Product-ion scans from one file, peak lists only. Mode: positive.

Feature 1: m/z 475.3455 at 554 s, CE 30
peaks:
  57.0705: 20
  154.9644: 2
  200.9700: 4
  202.9491: 2
  211.0270: 5
  216.9648: 5
  218.9444: 2
  218.9805: 5
  220.9592: 3
  225.0061: 3
  227.0219: 6
  232.9594: 2
  234.9392: 4
  234.9753: 9
  236.9546: 6
  241.0373: 2
  243.0169: 6
  245.0324: 6
  247.0634: 2
  250.9703: 4
  251.0463: 2
  252.9494: 8
  261.0274: 8
  267.0894: 21
  283.0843: 26
  299.0793: 6
  301.0950: 7
  306.1007: 1
  317.0893: 3
  323.1520: 13
  339.1470: 18
  355.1416: 18
  363.1717: 2
  373.1519: 4
  419.2819: 3
  475.3448: 100

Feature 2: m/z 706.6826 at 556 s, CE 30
peaks:
  59.0610: 100
  184.0732: 2

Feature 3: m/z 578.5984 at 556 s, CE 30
peaks:
  59.0611: 100
  303.5009: 3

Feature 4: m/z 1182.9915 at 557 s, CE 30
peaks:
  83.0861: 3
  97.1017: 3
  256.2635: 11
  268.2998: 3
  282.3155: 20
  327.0780: 10
  383.1407: 16
  439.2033: 18
  495.2659: 36
  520.5454: 100
  551.3287: 16
  607.3912: 14
  663.4540: 41

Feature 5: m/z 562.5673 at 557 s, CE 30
peaks:
  59.0610: 100
  303.4933: 5

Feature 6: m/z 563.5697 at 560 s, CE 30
peaks:
  59.0611: 100
  60.0580: 2
  60.0644: 6
  60.0815: 3
  504.5144: 3

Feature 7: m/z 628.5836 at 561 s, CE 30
peaks:
  71.0861: 1
  83.0860: 1
  157.1418: 1
  157.1497: 1
  322.3295: 1
  341.3055: 1
  628.5827: 100

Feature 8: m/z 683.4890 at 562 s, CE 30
peaks:
  55.9484: 5
  57.0706: 10
  59.0611: 33
  149.0485: 5
  327.0772: 6
  328.0801: 6
  329.0854: 7
  384.1443: 15
  385.1470: 15
  404.9790: 6
  418.9589: 10
  435.8434: 7
  441.2096: 17
  442.2114: 14
  475.0183: 6
  496.2683: 12
  497.2722: 34
  498.2754: 38
  553.3354: 13
  554.3367: 16
  609.1955: 6
  609.3975: 6
  610.4003: 27
  665.4642: 6
  666.4631: 100

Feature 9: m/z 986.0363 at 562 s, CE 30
peaks:
  69.0705: 3
  71.0861: 3
  83.0861: 3
  97.1016: 3
  256.2632: 9
  268.2996: 21
  480.5136: 100
  506.5292: 58

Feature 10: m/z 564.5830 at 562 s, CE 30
peaks:
  59.0611: 100

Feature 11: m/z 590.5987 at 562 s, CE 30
peaks:
  59.0610: 100
  555.2114: 2

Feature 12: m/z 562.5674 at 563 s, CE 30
peaks:
  59.0610: 100

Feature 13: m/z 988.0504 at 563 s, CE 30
peaks:
  71.0863: 2
  88.0764: 2
  256.2637: 15
  268.3000: 4
  269.3036: 2
  480.5144: 100
  481.5177: 14
  482.5210: 7
  506.5301: 4
  507.5336: 8
  508.5456: 97

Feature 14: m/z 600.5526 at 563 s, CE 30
peaks:
  57.0705: 1
  150.1342: 1
  313.2740: 1
  322.3308: 1
  600.5524: 100

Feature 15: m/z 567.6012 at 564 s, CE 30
peaks:
  59.0611: 100
  60.0644: 8
  60.0814: 3
  508.5431: 7

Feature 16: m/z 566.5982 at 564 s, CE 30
peaks:
  59.0611: 100
  303.4961: 3

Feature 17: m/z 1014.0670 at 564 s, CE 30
peaks:
  71.0862: 3
  83.0862: 3
  97.1017: 3
  256.2637: 10
  268.3001: 22
  506.5302: 60
  507.5336: 7
  508.5456: 100

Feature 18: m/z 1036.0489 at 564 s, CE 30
peaks:
  528.5117: 100
  529.5147: 6
  530.5268: 30

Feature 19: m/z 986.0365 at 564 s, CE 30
peaks:
  69.0706: 3
  71.0863: 3
  83.0862: 3
  97.1017: 3
  256.2637: 10
  268.3001: 21
  480.5144: 100
  506.5301: 65

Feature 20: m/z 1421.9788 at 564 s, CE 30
peaks:
  157.9946: 5
  182.9692: 1
  185.9494: 1
  216.8970: 1
  223.9509: 1
  243.9416: 1
  245.9371: 4
  246.9214: 2
  247.9322: 11
  250.9127: 3
  255.0913: 1
  265.9434: 1
  268.9229: 1
  321.9298: 2
  335.0998: 1
  653.9337: 1
  733.9221: 1
  905.0881: 1
  977.9592: 1
  1046.8641: 1
  1077.9464: 1
  1089.9656: 2
  1168.9999: 1
  1189.9575: 2
  1289.9576: 2
  1421.9780: 100

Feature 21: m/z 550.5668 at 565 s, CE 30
peaks:
  59.0610: 31
  134.1242: 24
  144.0020: 22
  194.8591: 24
  286.3074: 23
  286.3280: 24
  307.1239: 21
  362.4240: 22
  410.2780: 24
  431.6668: 21
  506.5288: 90
  507.5310: 34
  509.5482: 100

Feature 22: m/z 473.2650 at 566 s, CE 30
peaks:
  59.0610: 100

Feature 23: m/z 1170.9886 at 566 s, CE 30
peaks:
  256.2633: 6
  268.2997: 2
  327.0777: 8
  383.1404: 13
  439.2030: 14
  495.2658: 29
  496.2689: 3
  506.5298: 5
  507.5332: 7
  508.5449: 100
  551.3285: 11
  607.3911: 9
  663.4537: 28
  664.4575: 3

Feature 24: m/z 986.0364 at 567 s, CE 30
peaks:
  69.0706: 2
  71.0862: 3
  83.0862: 3
  97.1017: 2
  256.2636: 10
  268.2999: 20
  480.5141: 100
  506.5298: 63

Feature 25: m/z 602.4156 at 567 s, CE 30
peaks:
  57.0706: 10
  128.1434: 4
  147.1168: 3
  163.1117: 3
  165.0731: 3
  170.0364: 6
  184.0521: 2
  211.0340: 2
  226.0988: 8
  228.0604: 3
  242.0761: 4
  282.1615: 8
  284.1230: 12
  298.1386: 14
  302.1334: 2
  305.0754: 3
  322.1024: 4
  340.1854: 42
  342.2187: 3
  378.1645: 7
  396.2480: 5
  434.2273: 18
  490.2899: 100
  546.3526: 38
  602.4150: 21

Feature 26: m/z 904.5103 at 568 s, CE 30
peaks:
  69.0704: 11
  93.0370: 2
  111.1170: 4
  241.2026: 2
  346.9008: 3
  348.9163: 4
  362.8961: 3
  390.9263: 4
  400.9476: 4
  404.9419: 4
  418.9588: 7
  428.9786: 3
  432.9732: 2
  442.9945: 7
  446.9886: 5
  457.0100: 5
  461.0041: 5
  471.0241: 5
  485.0409: 4
  493.9760: 2
  499.0565: 3
  513.0721: 2
  629.2263: 2
  779.4605: 9
  796.3994: 5
  851.4644: 100
  853.4790: 10
  868.4034: 17
  886.4177: 31

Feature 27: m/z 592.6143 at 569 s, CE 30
peaks:
  59.0611: 100

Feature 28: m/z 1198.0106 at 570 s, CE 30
peaks:
  83.0861: 5
  85.1018: 3
  95.0860: 2
  97.1017: 4
  256.2635: 5
  268.2997: 3
  296.3310: 33
  297.3344: 9
  327.0779: 20
  328.0813: 4
  383.1406: 29
  384.1440: 8
  439.2033: 30
  440.2065: 11
  495.2659: 45
  496.2693: 22
  534.5610: 100
  535.5642: 59
  551.3286: 17
  552.3318: 10
  607.3910: 16
  608.3947: 10
  663.4539: 35
  664.4572: 28

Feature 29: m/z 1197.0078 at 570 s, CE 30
peaks:
  83.0861: 2
  97.1016: 2
  256.2629: 3
  268.2999: 3
  296.3309: 21
  327.0777: 10
  383.1405: 17
  439.2031: 21
  495.2657: 38
  534.5608: 100
  551.3284: 17
  607.3911: 16
  663.4537: 44

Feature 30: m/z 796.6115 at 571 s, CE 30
peaks:
  59.0610: 100
  132.1382: 3
  796.6098: 4

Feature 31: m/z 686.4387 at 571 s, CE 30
peaks:
  671.4160: 1
  686.4386: 100

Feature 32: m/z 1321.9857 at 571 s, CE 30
peaks:
  95.0107: 2
  101.9920: 1
  140.8160: 1
  145.0835: 1
  146.8842: 5
  185.9494: 2
  202.2107: 1
  210.9196: 1
  212.9161: 1
  232.9224: 1
  245.9366: 5
  246.9210: 2
  247.9325: 15
  248.9170: 2
  250.9118: 5
  265.9431: 2
  299.9272: 1
  321.9297: 3
  342.9223: 1
  353.9606: 1
  439.5342: 1
  750.5831: 1
  765.9521: 1
  977.9557: 2
  989.9791: 1
  1077.9587: 1
  1089.9752: 2
  1189.9708: 3
  1320.3848: 1
  1321.9851: 100

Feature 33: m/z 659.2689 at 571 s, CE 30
peaks:
  52.0609: 86
  53.9473: 97
  64.0055: 83
  82.0795: 83
  86.9969: 85
  106.1244: 94
  144.0692: 87
  206.2442: 91
  213.9768: 86
  218.2633: 87
  515.8828: 100

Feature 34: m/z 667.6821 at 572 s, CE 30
peaks:
  57.0706: 28
  58.0740: 11
  67.9326: 3
  147.1166: 3
  253.0526: 2
  327.0782: 7
  328.0814: 21
  329.0840: 35
  330.0867: 29
  331.0893: 8
  383.1409: 3
  384.1441: 14
  385.1470: 31
  386.1496: 34
  387.1522: 13
  440.2069: 11
  441.2098: 35
  442.2126: 50
  443.2152: 27
  496.2697: 8
  497.2727: 39
  498.2756: 88
  499.2781: 67
  553.3339: 8
  554.3385: 29
  555.3412: 36
  609.4000: 5
  610.4009: 35
  611.4041: 100

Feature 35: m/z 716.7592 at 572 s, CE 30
peaks:
  58.8941: 53
  59.0611: 100
  72.8859: 47
  85.9487: 54
  97.0957: 56
  127.0924: 58
  214.2066: 59
  236.2644: 56
  245.0589: 59
  284.0000: 55
  358.1151: 57
  440.2697: 57
  456.4607: 61
  663.4146: 90

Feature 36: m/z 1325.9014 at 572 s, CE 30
peaks:
  327.0780: 26
  383.1406: 39
  439.2033: 45
  495.2660: 90
  551.3289: 36
  607.3911: 32
  663.4540: 100

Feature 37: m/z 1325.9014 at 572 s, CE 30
peaks:
  327.0779: 25
  383.1405: 38
  439.2033: 45
  495.2659: 90
  551.3287: 36
  607.3912: 34
  663.4540: 100

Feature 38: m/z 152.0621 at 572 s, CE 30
peaks:
  53.0829: 80
  64.9127: 79
  71.0717: 90
  76.9186: 92
  108.1202: 100
  121.1602: 71

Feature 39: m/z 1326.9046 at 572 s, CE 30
peaks:
  251.0466: 2
  327.0775: 34
  328.0807: 5
  383.1400: 43
  384.1433: 9
  439.2027: 51
  440.2059: 15
  495.2653: 100
  496.2685: 35
  551.3280: 38
  552.3312: 17
  607.3904: 36
  608.3938: 17
  663.4532: 92
  664.4562: 57

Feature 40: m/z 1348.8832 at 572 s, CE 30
peaks:
  496.2689: 2
  497.2720: 2
  665.4605: 3
  666.4634: 3
  685.4354: 100
  686.4382: 52
  1348.8845: 3
